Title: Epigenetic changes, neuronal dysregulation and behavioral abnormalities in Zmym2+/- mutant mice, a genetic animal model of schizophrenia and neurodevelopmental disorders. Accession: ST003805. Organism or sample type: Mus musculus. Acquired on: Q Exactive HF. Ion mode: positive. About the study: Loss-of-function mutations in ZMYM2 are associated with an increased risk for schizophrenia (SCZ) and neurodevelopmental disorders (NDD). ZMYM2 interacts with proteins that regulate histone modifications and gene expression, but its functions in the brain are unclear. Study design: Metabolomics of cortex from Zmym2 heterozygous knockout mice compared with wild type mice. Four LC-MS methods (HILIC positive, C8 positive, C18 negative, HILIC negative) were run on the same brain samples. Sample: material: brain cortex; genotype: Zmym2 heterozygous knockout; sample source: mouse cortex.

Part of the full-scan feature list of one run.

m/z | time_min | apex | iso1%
158.027 | 0.42 | 3.1e6 | 7
145.170 | 0.42 | 7.1e6 | -
141.959 | 0.42 | 4.8e6 | 2
132.077 | 0.42 | 3.6e6 | 4
148.060 | 0.42 | 3.2e6 | 5
214.090 | 0.43 | 4.1e7 | 11
74.096 | 0.43 | 2.9e7 | 5
100.112 | 0.44 | 7.3e6 | -
173.201 | 0.44 | 3.8e6 | 10
74.096 | 0.45 | 3.2e7 | 4
145.170 | 0.45 | 1.2e7 | 8
100.112 | 0.45 | 7.3e6 | 6
74.096 | 0.46 | 3.1e7 | 5
100.112 | 0.46 | 6.6e6 | -
74.096 | 0.48 | 2.6e7 | -
74.096 | 0.49 | 2.9e7 | 0
74.096 | 0.53 | 1.6e7 | -
74.096 | 0.55 | 1.8e7 | -
74.096 | 0.57 | 1.2e7 | -
74.096 | 0.59 | 1.2e7 | -
74.096 | 0.60 | 1.3e7 | -
74.097 | 0.63 | 9.1e6 | -
214.090 | 0.64 | 4.7e6 | -
74.096 | 0.65 | 9.2e6 | -
74.096 | 0.68 | 9.7e6 | -
74.096 | 0.69 | 1.1e7 | -
74.096 | 0.73 | 1.1e7 | -
214.090 | 0.73 | 4.6e6 | 0
74.096 | 0.74 | 1.2e7 | -
74.096 | 0.77 | 1.2e7 | 5
74.096 | 0.77 | 1.2e7 | 5
124.087 | 0.78 | 3.6e6 | -
74.096 | 0.80 | 1.2e7 | 5
124.087 | 0.81 | 3.9e6 | 6
74.096 | 0.84 | 1.1e7 | -
74.096 | 0.85 | 1.1e7 | -
214.090 | 0.88 | 4.5e6 | -
74.096 | 0.89 | 1.1e7 | -
124.087 | 0.89 | 4.4e6 | 7
74.096 | 0.94 | 9.8e6 | -
74.096 | 0.97 | 9.1e6 | 0
124.087 | 0.97 | 4.6e6 | -
74.096 | 0.98 | 9.3e6 | -
74.096 | 0.98 | 8.8e6 | -
124.087 | 0.99 | 4.5e6 | -
124.087 | 1.03 | 4.7e6 | 6
74.096 | 1.04 | 9.1e6 | -
124.087 | 1.06 | 4.7e6 | -
74.096 | 1.08 | 8.3e6 | -
74.096 | 1.09 | 8.5e6 | -
74.096 | 1.11 | 7.8e6 | -
74.096 | 1.12 | 8.2e6 | -
124.087 | 1.12 | 4.6e6 | 7
214.090 | 1.12 | 4.4e6 | -
74.096 | 1.14 | 7.6e6 | -
74.096 | 1.16 | 7.3e6 | -
124.087 | 1.17 | 5.0e6 | 6
74.096 | 1.21 | 6.3e6 | -
74.096 | 1.22 | 6.0e6 | -
124.087 | 1.22 | 5.0e6 | -
214.090 | 1.22 | 4.5e6 | -
74.096 | 1.23 | 5.4e6 | -
74.096 | 1.25 | 4.4e6 | -
124.087 | 1.28 | 5.8e6 | -
124.087 | 1.31 | 5.8e6 | 7
124.087 | 1.34 | 6.1e6 | -
124.087 | 1.41 | 6.5e6 | -
124.087 | 1.43 | 6.4e6 | -
124.087 | 1.46 | 6.3e6 | -
124.087 | 1.47 | 6.7e6 | 7
124.087 | 1.51 | 6.7e6 | -
214.090 | 1.51 | 4.7e6 | -
124.087 | 1.53 | 6.4e6 | -
197.081 | 1.56 | 3.2e6 | 10
662.572 | 1.60 | 3.5e6 | 45
663.453 | 1.61 | 4.6e6 | 48
214.090 | 1.62 | 4.5e6 | -
214.090 | 1.64 | 4.6e6 | -
124.087 | 1.65 | 6.6e6 | -
654.332 | 1.66 | 3.2e6 | 37
124.087 | 1.67 | 6.0e6 | -
124.087 | 1.69 | 5.8e6 | -
214.090 | 1.69 | 4.4e6 | -
124.087 | 1.71 | 6.1e6 | -
124.087 | 1.73 | 6.0e6 | -
369.351 | 1.78 | 2.4e8 | 30
486.293 | 1.78 | 5.6e6 | -
502.316 | 1.79 | 3.0e7 | 32
485.290 | 1.79 | 1.7e7 | -
530.348 | 1.79 | 7.5e6 | 32
124.087 | 1.82 | 5.8e6 | -
385.346 | 1.83 | 7.3e6 | 28
367.336 | 1.83 | 5.2e6 | 28
566.550 | 1.87 | 1.7e7 | 42
124.087 | 1.87 | 5.9e6 | -
564.535 | 1.89 | 7.0e7 | 39
546.525 | 1.89 | 2.2e7 | 37
548.541 | 1.89 | 5.1e6 | 43
124.087 | 1.90 | 5.3e6 | -
214.090 | 1.90 | 5.4e6 | -
228.196 | 1.91 | 2.0e7 | 14
227.184 | 1.91 | 4.3e6 | -
338.341 | 1.92 | 5.7e7 | 24
226.180 | 1.93 | 8.5e7 | 14
244.191 | 1.93 | 3.0e7 | 14
214.090 | 1.93 | 5.7e6 | -
173.133 | 1.93 | 4.4e6 | 14
198.185 | 1.94 | 1.1e7 | 12
124.087 | 1.94 | 6.5e6 | -
228.196 | 1.94 | 4.9e7 | 14
208.170 | 1.94 | 1.4e7 | 14
209.154 | 1.94 | 9.9e6 | 14
191.143 | 1.94 | 5.5e6 | 14
209.177 | 1.94 | 3.9e6 | 13
370.258 | 1.96 | 6.3e6 | 19
124.087 | 1.97 | 7.2e6 | -
354.336 | 1.98 | 3.3e6 | 24
124.087 | 2.00 | 7.1e6 | -
352.321 | 2.00 | 9.8e6 | 24
537.536 | 2.00 | 3.6e6 | 38
172.133 | 2.01 | 7.4e6 | 8
170.118 | 2.01 | 5.0e6 | 9
774.608 | 2.01 | 3.8e6 | 49
336.326 | 2.02 | 5.7e6 | 25
228.196 | 2.03 | 4.2e7 | 15
313.273 | 2.03 | 4.3e6 | 18
214.180 | 2.03 | 3.9e6 | 12
232.191 | 2.03 | 3.4e6 | 16
424.363 | 2.04 | 3.9e6 | 22
380.337 | 2.04 | 3.5e6 | 20
214.090 | 2.07 | 1.0e7 | -
124.087 | 2.08 | 4.7e6 | -
228.196 | 2.16 | 4.2e6 | -
124.087 | 2.19 | 6.4e6 | -
214.090 | 2.21 | 4.8e6 | -
228.196 | 2.22 | 5.0e6 | -
124.087 | 2.24 | 7.7e6 | -
228.196 | 2.25 | 5.5e6 | -
124.087 | 2.26 | 8.1e6 | -
214.090 | 2.27 | 4.8e6 | -
226.180 | 2.27 | 3.9e6 | -
228.196 | 2.29 | 4.8e6 | -
214.090 | 2.29 | 5.0e6 | -
124.087 | 2.31 | 9.8e6 | -
124.087 | 2.36 | 1.1e7 | -
124.087 | 2.44 | 1.1e7 | -
228.196 | 2.44 | 5.9e7 | 15
244.191 | 2.45 | 2.0e7 | 14
226.180 | 2.45 | 1.5e7 | 13
214.180 | 2.45 | 6.7e6 | 12
214.090 | 2.52 | 5.1e6 | 0
228.196 | 2.53 | 5.0e6 | -
124.087 | 2.55 | 8.4e6 | -
172.133 | 2.56 | 4.9e6 | 10
124.087 | 2.60 | 7.8e6 | -
124.087 | 2.64 | 7.8e6 | -
214.090 | 2.67 | 5.0e6 | 0
124.087 | 2.68 | 7.5e6 | -
124.087 | 2.70 | 7.6e6 | -
214.090 | 2.71 | 5.1e6 | -
124.087 | 2.78 | 7.2e6 | -
220.118 | 2.79 | 3.5e6 | -
124.087 | 2.79 | 8.0e6 | -
214.090 | 2.79 | 5.0e6 | -
214.090 | 2.84 | 5.0e6 | -
124.087 | 2.88 | 8.4e6 | -
214.090 | 2.95 | 5.3e6 | 0
124.087 | 2.95 | 8.5e6 | -
124.087 | 2.98 | 8.5e6 | -
214.090 | 3.00 | 5.1e6 | -
214.090 | 3.07 | 5.4e6 | 0
220.118 | 3.07 | 2.7e7 | 10
124.087 | 3.10 | 8.4e6 | -
220.118 | 3.14 | 2.9e7 | 10
124.087 | 3.14 | 8.7e6 | -
214.090 | 3.14 | 5.5e6 | -
214.090 | 3.16 | 5.4e6 | -
113.035 | 3.16 | 4.3e6 | 4
124.087 | 3.17 | 8.4e6 | -
220.118 | 3.17 | 2.9e7 | -
124.087 | 3.19 | 8.4e6 | -
220.118 | 3.20 | 2.9e7 | -
214.090 | 3.22 | 5.3e6 | -
113.035 | 3.22 | 4.4e6 | 4
124.087 | 3.22 | 8.5e6 | -
113.035 | 3.25 | 4.0e6 | -
113.035 | 3.30 | 5.2e6 | -
214.090 | 3.31 | 5.4e6 | 0
113.035 | 3.32 | 6.0e6 | 5
124.087 | 3.33 | 8.7e6 | 7
113.035 | 3.33 | 5.2e6 | 5
124.087 | 3.35 | 8.7e6 | -
124.087 | 3.36 | 8.1e6 | -
113.035 | 3.38 | 6.0e6 | -
124.087 | 3.40 | 7.8e6 | -
113.035 | 3.42 | 4.8e6 | -
124.087 | 3.46 | 8.3e6 | -
124.087 | 3.49 | 8.2e6 | -
113.035 | 3.50 | 3.4e6 | -
124.087 | 3.52 | 8.1e6 | -
124.087 | 3.53 | 8.1e6 | -
124.087 | 3.55 | 7.7e6 | 7
124.087 | 3.58 | 6.5e6 | -
214.090 | 3.59 | 5.1e6 | -
214.090 | 3.65 | 5.0e6 | -
124.087 | 3.65 | 3.3e6 | -
214.090 | 3.67 | 4.8e6 | -
214.090 | 3.73 | 5.0e6 | -
153.041 | 3.77 | 7.1e6 | -
124.087 | 3.81 | 5.4e6 | -
214.090 | 3.81 | 5.2e6 | -
123.056 | 3.82 | 3.4e6 | -
123.056 | 3.83 | 1.7e7 | -
153.041 | 3.84 | 1.0e7 | -
124.087 | 3.84 | 5.6e6 | -
153.041 | 3.85 | 1.3e7 | -
124.059 | 3.87 | 1.1e7 | -
153.041 | 3.88 | 1.8e7 | -
124.087 | 3.88 | 6.6e6 | -
123.056 | 3.91 | 3.9e8 | -
153.041 | 3.91 | 1.8e7 | 5
124.087 | 3.93 | 6.5e6 | -
123.053 | 3.94 | 4.2e6 | -
124.059 | 3.95 | 3.8e7 | -
325.248 | 3.97 | 5.9e6 | 18
123.056 | 3.97 | 5.8e8 | 7
124.087 | 3.97 | 6.3e6 | -
151.097 | 3.98 | 4.4e6 | -
124.053 | 3.98 | 4.4e6 | 9
151.097 | 3.99 | 5.2e6 | -
123.056 | 4.00 | 5.5e8 | 0
124.087 | 4.01 | 5.8e6 | -
124.053 | 4.02 | 4.1e6 | -
123.056 | 4.02 | 5.1e8 | 7
124.087 | 4.02 | 6.1e6 | -
123.056 | 4.05 | 3.8e8 | 6
151.097 | 4.05 | 7.3e6 | -
124.087 | 4.06 | 6.2e6 | -
123.056 | 4.07 | 3.0e8 | 7
151.097 | 4.08 | 7.8e6 | 7
124.087 | 4.08 | 5.5e6 | -
151.097 | 4.10 | 8.3e6 | 6
123.056 | 4.11 | 1.0e8 | -
123.056 | 4.16 | 6.6e7 | -
124.087 | 4.19 | 5.9e6 | -
123.056 | 4.19 | 4.3e7 | 6
124.087 | 4.20 | 5.8e6 | -
124.087 | 4.22 | 5.7e6 | -
124.087 | 4.26 | 5.8e6 | -
123.056 | 4.30 | 1.8e7 | -
158.045 | 4.31 | 1.1e7 | -
134.045 | 4.31 | 9.3e6 | -
195.123 | 4.31 | 6.8e6 | -
385.273 | 4.31 | 5.4e6 | 26
134.045 | 4.32 | 1.3e7 | -
134.045 | 4.33 | 3.0e7 | -
158.045 | 4.33 | 2.8e7 | -
88.039 | 4.33 | 5.6e6 | -
130.050 | 4.36 | 8.5e6 | -
176.055 | 4.37 | 1.6e8 | -
214.090 | 4.37 | 1.1e7 | -
88.039 | 4.37 | 1.0e7 | -
124.087 | 4.37 | 6.4e6 | -
130.050 | 4.37 | 7.3e6 | -
134.045 | 4.38 | 6.6e7 | 5
158.045 | 4.38 | 5.4e7 | 8
195.123 | 4.38 | 1.2e7 | 9
130.050 | 4.38 | 1.1e7 | -
298.096 | 4.39 | 9.6e6 | 11
124.087 | 4.39 | 6.5e6 | -
190.071 | 4.39 | 6.1e6 | -
195.123 | 4.40 | 1.2e7 | 10
130.050 | 4.41 | 1.1e7 | -
158.045 | 4.41 | 7.0e7 | 6
134.045 | 4.41 | 7.0e7 | 0
198.037 | 4.41 | 3.8e7 | 7
177.059 | 4.41 | 1.4e7 | 3
88.039 | 4.42 | 1.2e7 | 4
124.087 | 4.42 | 6.2e6 | -
116.034 | 4.42 | 4.5e6 | 5
176.055 | 4.43 | 2.1e8 | -
130.050 | 4.43 | 1.4e7 | -
88.039 | 4.43 | 1.4e7 | -
190.071 | 4.43 | 1.2e7 | -
134.045 | 4.44 | 5.9e7 | 4
134.045 | 4.46 | 6.1e7 | -
88.039 | 4.46 | 1.2e7 | -
158.045 | 4.48 | 6.3e7 | 7
88.039 | 4.48 | 1.3e7 | -
124.087 | 4.48 | 5.8e6 | -
116.034 | 4.48 | 4.2e6 | -
172.060 | 4.48 | 3.2e6 | -
134.045 | 4.48 | 6.6e7 | 4
190.071 | 4.49 | 1.7e7 | 7
130.050 | 4.49 | 1.6e7 | -
158.045 | 4.50 | 4.8e7 | -
130.050 | 4.51 | 1.2e7 | -
212.053 | 4.51 | 4.7e6 | -
177.059 | 4.52 | 7.5e6 | -
88.039 | 4.53 | 6.1e6 | -
190.071 | 4.54 | 1.4e7 | -
212.053 | 4.54 | 6.4e6 | 8
134.045 | 4.57 | 1.4e7 | -
130.050 | 4.59 | 4.7e6 | -
124.087 | 4.61 | 4.3e6 | -
214.090 | 4.62 | 1.7e7 | 11
124.087 | 4.68 | 3.9e6 | -
176.056 | 4.71 | 5.2e6 | -
176.056 | 4.74 | 3.7e6 | -
214.090 | 4.75 | 1.6e7 | -
214.090 | 4.81 | 1.6e7 | -
239.149 | 4.87 | 3.7e6 | 11
273.084 | 4.90 | 3.8e6 | -
627.534 | 4.91 | 3.7e6 | 44
138.049 | 4.92 | 1.2e7 | -
138.043 | 4.93 | 5.4e6 | -
273.084 | 4.95 | 1.9e7 | 12
138.043 | 4.95 | 6.6e6 | -
137.046 | 4.96 | 5.2e8 | -
214.090 | 4.98 | 1.6e7 | -
137.046 | 4.98 | 5.2e8 | 0
405.126 | 4.99 | 4.8e6 | 18
138.049 | 5.00 | 3.1e7 | -
138.043 | 5.00 | 8.1e6 | 6
138.049 | 5.01 | 2.8e7 | -
137.046 | 5.01 | 4.5e8 | 0
270.091 | 5.02 | 1.0e7 | -
269.088 | 5.03 | 8.8e7 | -
537.169 | 5.03 | 3.0e7 | 21
137.046 | 5.07 | 2.3e8 | -
137.046 | 5.12 | 7.6e7 | 8
404.142 | 5.14 | 3.3e6 | 17
136.062 | 5.14 | 4.1e6 | 3
268.104 | 5.15 | 9.3e7 | 11
137.046 | 5.15 | 5.9e7 | -
136.062 | 5.17 | 4.0e6 | -
137.046 | 5.23 | 3.2e7 | -
137.046 | 5.33 | 1.5e7 | -
152.057 | 5.34 | 7.5e6 | -
152.057 | 5.39 | 1.9e7 | 5
288.289 | 5.39 | 1.7e7 | 18
316.321 | 5.39 | 6.9e6 | -
284.099 | 5.41 | 4.2e7 | 11
152.057 | 5.41 | 2.3e7 | 5
776.557 | 5.45 | 2.7e7 | 49
774.542 | 5.45 | 9.2e6 | 49
752.558 | 5.48 | 7.2e6 | 48
750.542 | 5.48 | 4.3e6 | 45
748.526 | 5.49 | 1.9e7 | 48
792.553 | 5.51 | 2.0e7 | 49
724.527 | 5.51 | 4.5e6 | 45
768.552 | 5.54 | 2.0e7 | 47
766.537 | 5.54 | 3.2e6 | 52
764.521 | 5.56 | 1.5e7 | 48
740.522 | 5.56 | 4.9e6 | 48
702.543 | 5.59 | 3.3e6 | 44
744.554 | 5.59 | 5.3e6 | 47
718.538 | 5.62 | 5.5e6 | 44
136.062 | 5.66 | 1.1e7 | -
136.062 | 5.67 | 1.3e7 | 5
214.090 | 5.68 | 9.4e6 | 0
214.090 | 5.70 | 1.0e7 | -
137.046 | 5.70 | 3.4e6 | -
137.046 | 5.74 | 3.7e6 | -
137.046 | 5.75 | 3.7e6 | -
214.090 | 5.76 | 8.8e6 | -
137.046 | 5.81 | 3.7e6 | 6
214.090 | 5.83 | 9.9e6 | -
328.321 | 5.87 | 5.2e6 | 20
272.258 | 5.87 | 5.6e6 | 18
281.295 | 5.87 | 3.2e6 | 20
300.289 | 5.92 | 2.5e7 | 20
282.279 | 5.92 | 4.9e6 | 19
316.321 | 5.93 | 1.4e7 | -
186.222 | 5.94 | 1.0e7 | 13
302.305 | 5.94 | 5.0e6 | 19
430.389 | 5.95 | 2.9e7 | 26
298.274 | 5.96 | 4.2e6 | 21
290.269 | 5.98 | 7.6e7 | 17
112.051 | 5.99 | 9.4e6 | -
230.248 | 6.00 | 4.7e7 | 15
288.289 | 6.00 | 4.0e7 | 19
402.357 | 6.00 | 2.3e7 | 26
112.051 | 6.00 | 1.9e7 | -
112.051 | 6.02 | 2.4e7 | 5
112.051 | 6.03 | 2.4e7 | 0
487.178 | 6.03 | 1.9e7 | 20
112.051 | 6.03 | 2.6e7 | 0
244.093 | 6.03 | 2.4e7 | 10
274.274 | 6.08 | 3.8e7 | 17
112.051 | 6.08 | 1.3e7 | -
112.051 | 6.11 | 7.3e6 | -
124.087 | 6.11 | 3.3e6 | -
126.022 | 6.12 | 6.2e6 | 6
289.293 | 6.13 | 3.9e6 | -
144.982 | 6.13 | 4.3e6 | -
130.159 | 6.14 | 2.4e7 | 11
128.018 | 6.14 | 4.0e6 | -
126.022 | 6.15 | 1.1e8 | -
251.037 | 6.15 | 1.2e7 | -
